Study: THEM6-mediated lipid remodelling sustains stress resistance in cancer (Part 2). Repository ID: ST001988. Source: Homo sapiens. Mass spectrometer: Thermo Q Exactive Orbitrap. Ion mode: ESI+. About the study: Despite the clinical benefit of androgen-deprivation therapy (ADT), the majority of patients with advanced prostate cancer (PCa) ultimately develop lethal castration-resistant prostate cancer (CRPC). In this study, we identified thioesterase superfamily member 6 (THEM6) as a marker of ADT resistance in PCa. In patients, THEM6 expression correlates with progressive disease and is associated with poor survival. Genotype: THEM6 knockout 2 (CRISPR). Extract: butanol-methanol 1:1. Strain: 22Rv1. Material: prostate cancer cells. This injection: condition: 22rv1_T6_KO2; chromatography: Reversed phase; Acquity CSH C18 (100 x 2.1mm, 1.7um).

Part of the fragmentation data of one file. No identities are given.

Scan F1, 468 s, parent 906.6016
{72.0063, 5}
{75.0878, 6}
{98.0357, 7}
{106.1034, 7}
{312.2707, 8}
{478.4103, 8}
{629.5506, 100}
{859.7592, 8}

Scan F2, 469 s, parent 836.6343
{73.0560, 5}
{88.1122, 100}
{184.0737, 13}
{270.1210, 7}
{577.5144, 10}
{602.8817, 7}
{616.9617, 7}
{651.5315, 11}

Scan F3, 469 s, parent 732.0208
{184.0734, 100}

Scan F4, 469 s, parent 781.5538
{86.0965, 3}
{184.0734, 100}

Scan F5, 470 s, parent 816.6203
{56.6754, 3}
{89.9716, 3}
{91.3669, 10}
{160.2833, 3}
{184.0735, 100}
{194.5482, 3}
{202.4330, 3}
{215.2874, 3}
{758.5705, 15}

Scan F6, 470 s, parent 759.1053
{86.0964, 2}
{184.0733, 100}
{185.0769, 5}

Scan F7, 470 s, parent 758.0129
{86.0964, 2}
{184.0733, 100}

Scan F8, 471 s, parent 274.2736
{65.0837, 1}
{78.9071, 1}
{81.9122, 1}
{152.8969, 1}
{274.2740, 100}

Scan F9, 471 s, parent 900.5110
{86.0965, 11}
{106.8816, 10}
{139.0323, 9}
{146.9822, 45}
{231.7869, 10}
{248.3129, 10}
{262.7761, 10}
{265.7673, 11}
{278.8830, 9}
{340.1262, 11}
{446.9142, 12}
{597.4847, 50}
{721.4710, 62}
{780.5529, 100}

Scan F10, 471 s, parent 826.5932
{184.0735, 100}
{265.0857, 10}
{272.9339, 8}
{283.8369, 8}

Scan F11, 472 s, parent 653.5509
{57.0704, 16}
{81.0701, 18}
{95.0855, 19}
{109.1015, 22}
{185.8757, 14}
{529.1591, 16}
{577.1982, 17}
{653.5455, 100}

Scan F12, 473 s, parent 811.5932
{184.0735, 100}
{185.0770, 35}
{186.0781, 20}
{207.9978, 10}
{341.3053, 5}
{627.5383, 9}
{811.5847, 2}

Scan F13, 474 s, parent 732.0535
{184.0734, 100}

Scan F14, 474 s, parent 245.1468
{54.0274, 66}
{222.9505, 100}
{236.8098, 90}

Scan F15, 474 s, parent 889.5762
{75.0655, 5}
{81.0699, 8}
{184.0736, 46}
{219.0154, 8}
{538.6507, 7}
{547.8339, 8}
{567.0483, 9}
{629.5511, 100}

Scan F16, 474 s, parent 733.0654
{86.0964, 2}
{184.0734, 100}
{185.0769, 2}

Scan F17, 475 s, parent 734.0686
{86.0965, 2}
{184.0734, 100}
{185.0769, 16}
{186.0778, 2}

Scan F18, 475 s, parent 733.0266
{86.0964, 2}
{184.0733, 100}
{185.0767, 4}

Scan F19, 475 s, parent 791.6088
{81.0700, 2}
{95.0859, 2}
{184.0733, 100}
{185.0773, 14}
{649.5187, 5}
{650.4164, 3}
{650.5214, 54}
{733.5542, 7}

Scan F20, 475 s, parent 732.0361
{184.0735, 100}

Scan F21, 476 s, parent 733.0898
{86.0965, 2}
{184.0734, 100}
{185.0768, 6}

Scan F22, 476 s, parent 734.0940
{86.0964, 2}
{184.0734, 100}
{185.0769, 18}
{186.0778, 3}

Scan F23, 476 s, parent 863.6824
{95.0857, 4}
{120.1367, 3}
{142.8252, 3}
{184.0735, 100}
{216.7473, 3}
{301.7589, 4}
{313.2769, 4}
{483.6997, 4}
{603.5316, 37}
{732.5477, 12}

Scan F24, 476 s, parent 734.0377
{86.0964, 2}
{184.0733, 100}
{185.0767, 17}
{186.0776, 2}

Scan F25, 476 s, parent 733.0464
{86.0965, 2}
{184.0734, 100}
{185.0769, 3}

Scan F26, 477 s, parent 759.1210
{86.0964, 2}
{184.0733, 100}
{185.0769, 5}

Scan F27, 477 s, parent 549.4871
{57.0702, 19}
{69.8952, 13}
{71.0858, 21}
{83.0855, 15}
{350.6726, 16}
{549.4865, 100}

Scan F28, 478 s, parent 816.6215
{184.0734, 100}
{758.5696, 9}

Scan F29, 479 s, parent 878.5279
{86.0968, 15}
{87.9226, 15}
{94.9772, 12}
{146.9820, 31}
{288.2694, 15}
{300.2193, 14}
{575.5046, 20}
{597.4818, 62}
{721.4743, 65}
{780.5535, 100}

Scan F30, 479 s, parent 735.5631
{86.0965, 2}
{184.0735, 100}
{185.0772, 36}
{186.0780, 26}
{187.0813, 4}
{735.5660, 3}

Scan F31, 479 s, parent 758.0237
{184.0734, 100}

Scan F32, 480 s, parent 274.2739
{58.0666, 1}
{91.3668, 3}
{92.0070, 1}
{274.2740, 100}

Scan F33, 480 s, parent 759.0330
{86.0965, 2}
{184.0734, 100}
{185.0769, 3}

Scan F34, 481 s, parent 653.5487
{81.0697, 16}
{93.0699, 20}
{95.0859, 17}
{119.0858, 24}
{244.0854, 15}
{653.5461, 100}

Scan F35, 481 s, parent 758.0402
{184.0734, 100}

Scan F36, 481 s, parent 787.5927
{86.0964, 2}
{95.0857, 5}
{97.1013, 3}
{184.0734, 100}
{185.0769, 33}
{186.0778, 24}
{187.0811, 3}
{603.5345, 66}
{787.5891, 3}

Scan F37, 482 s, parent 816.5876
{184.0735, 100}
{631.5605, 2}
{758.5714, 7}

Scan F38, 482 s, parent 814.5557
{120.6949, 5}
{169.6356, 5}
{205.4160, 5}
{577.7517, 5}
{629.5511, 100}

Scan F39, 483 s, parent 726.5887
{112.9922, 4}
{127.0196, 5}
{175.8622, 5}
{211.1105, 5}
{218.7890, 5}
{262.2533, 100}
{280.2622, 7}
{423.2385, 5}
{442.9048, 5}
{546.5250, 8}
{599.5516, 7}

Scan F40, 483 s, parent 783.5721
{184.0735, 100}

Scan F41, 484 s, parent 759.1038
{86.0965, 2}
{184.0734, 100}
{185.0770, 4}

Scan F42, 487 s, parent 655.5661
{67.0207, 10}
{67.0546, 15}
{69.0699, 12}
{81.0700, 20}
{86.0787, 12}
{95.0856, 15}
{97.0714, 12}
{121.1011, 20}
{124.8330, 13}
{135.1164, 15}
{136.9330, 12}
{173.8988, 13}
{205.1961, 15}
{213.2013, 17}
{426.8860, 14}
{612.3216, 16}
{655.5724, 100}

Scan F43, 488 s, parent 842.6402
{87.1050, 6}
{184.0734, 100}
{239.9540, 6}
{240.9233, 9}
{274.8755, 7}
{456.2776, 8}
{784.5859, 8}

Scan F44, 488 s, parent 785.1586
{86.0964, 2}
{184.0734, 100}
{185.0769, 5}

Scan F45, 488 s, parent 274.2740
{53.0269, 1}
{90.9194, 1}
{92.0832, 1}
{274.2741, 100}

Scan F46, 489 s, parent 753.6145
{184.0735, 100}
{753.6138, 3}

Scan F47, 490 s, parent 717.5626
{83.0854, 2}
{86.0965, 2}
{184.0734, 100}
{185.0770, 9}
{575.5056, 5}
{576.5074, 51}
{717.5593, 2}

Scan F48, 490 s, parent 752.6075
{184.0735, 100}

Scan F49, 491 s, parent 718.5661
{86.0963, 2}
{184.0735, 100}
{185.0770, 26}
{186.0775, 7}
{575.5018, 2}
{576.5038, 6}
{577.5104, 30}

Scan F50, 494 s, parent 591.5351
{57.0701, 13}
{109.1007, 17}
{130.8619, 15}
{149.1322, 16}
{164.0514, 14}
{166.1291, 17}
{184.1973, 14}
{201.7953, 14}
{222.8669, 16}
{488.4161, 17}
{591.5283, 100}

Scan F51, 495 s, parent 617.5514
{55.0545, 9}
{81.0697, 19}
{95.0856, 13}
{101.0739, 11}
{109.1007, 12}
{161.2097, 11}
{271.1414, 11}
{369.1646, 12}
{392.4718, 13}
{617.5547, 100}

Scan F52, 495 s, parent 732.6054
{184.0735, 100}
{185.0770, 3}

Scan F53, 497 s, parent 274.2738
{51.0387, 1}
{91.3751, 2}
{128.8253, 1}
{274.2741, 100}

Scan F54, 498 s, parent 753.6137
{86.0965, 2}
{184.0735, 100}
{753.6145, 3}

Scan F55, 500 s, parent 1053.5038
{90.0755, 11}
{197.8266, 9}
{264.2658, 11}
{281.0199, 9}
{286.9906, 79}
{582.4171, 10}
{933.5429, 100}
{1053.4941, 11}

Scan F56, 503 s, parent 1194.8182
{563.2283, 100}
{619.2856, 37}
{654.3814, 6}
{675.3566, 43}
{729.2950, 50}
{731.4120, 55}
{763.4088, 6}
{785.3514, 10}
{787.4781, 22}
{841.4160, 8}
{843.5369, 22}
{899.5960, 9}

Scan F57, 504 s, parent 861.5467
{63.9894, 2}
{83.9988, 2}
{166.9405, 3}
{183.9746, 2}
{184.0735, 77}
{185.0775, 10}
{283.0190, 100}
{355.0977, 3}
{579.5357, 17}
{861.5406, 5}

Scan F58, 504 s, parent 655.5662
{57.0703, 27}
{91.0543, 15}
{95.0858, 19}
{227.2364, 14}
{260.1021, 16}
{263.0414, 15}
{263.0699, 15}
{264.9001, 17}
{314.9318, 16}
{341.3040, 25}
{655.5619, 100}

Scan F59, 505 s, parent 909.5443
{286.9902, 100}
{525.0742, 4}
{648.0508, 4}
{714.3948, 4}
{909.5419, 69}

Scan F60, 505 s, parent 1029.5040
{128.0395, 7}
{137.8729, 6}
{236.8503, 6}
{286.9906, 70}
{353.8158, 6}
{423.1082, 6}
{516.3724, 6}
{716.7941, 6}
{802.1550, 6}
{909.5475, 100}

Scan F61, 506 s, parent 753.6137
{184.0735, 100}

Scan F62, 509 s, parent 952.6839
{82.1140, 6}
{88.1123, 100}
{204.0351, 6}
{297.3289, 6}
{450.0187, 7}
{538.2462, 7}
{596.1676, 8}
{674.6360, 8}
{733.6041, 7}
{738.7465, 7}
{742.6023, 7}
{772.7954, 8}
{805.6843, 9}

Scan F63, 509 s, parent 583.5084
{56.9215, 32}
{69.0335, 47}
{69.0701, 51}
{79.0544, 55}
{81.0700, 75}
{83.0858, 48}
{85.0703, 46}
{93.0701, 59}
{95.0858, 66}
{279.2679, 100}
{341.3039, 88}
{541.2528, 54}
